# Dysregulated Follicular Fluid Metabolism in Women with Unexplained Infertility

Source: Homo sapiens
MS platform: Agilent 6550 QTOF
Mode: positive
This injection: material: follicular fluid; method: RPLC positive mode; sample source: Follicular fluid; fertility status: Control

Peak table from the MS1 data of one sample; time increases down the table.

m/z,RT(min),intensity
543.3369,9.71,3.1e4
333.2744,9.71,2.8e4
562.3197,9.71,2.5e4
359.3087,9.71,2.3e4
534.3836,9.71,2.0e4
550.3786,9.75,1.6e5
540.4199,9.80,1.8e5
336.3214,9.80,5.5e4
487.2728,9.80,2.3e4
365.2991,9.80,1.7e4
431.3780,9.80,1.6e4
474.3065,9.80,1.6e4
319.2948,9.80,1.5e4
510.3848,9.86,9.1e4
413.2609,9.86,5.7e4
436.3364,9.86,4.7e4
576.3240,9.86,2.1e4
149.0209,9.86,1.7e4
437.3475,9.86,1.5e4
391.2787,9.90,6.1e4
538.3800,9.90,3.3e4
637.2991,9.96,4.2e6
659.2807,9.96,4.1e5
654.3246,9.96,1.9e5
468.4351,9.96,1.1e5
312.3213,9.96,2.8e4
428.4031,9.96,2.3e4
536.4014,9.96,1.6e4
974.6310,10.01,6.9e5
581.2361,10.01,2.2e5
668.3402,10.01,1.8e5
621.3028,10.01,8.4e4
975.4502,10.01,1.6e4
682.3566,10.05,4.2e6
675.6687,10.05,2.7e5
321.3113,10.05,2.6e5
360.3189,10.05,1.5e5
303.3002,10.05,6.4e4
996.6084,10.05,1.9e4
338.3380,10.11,4.8e6
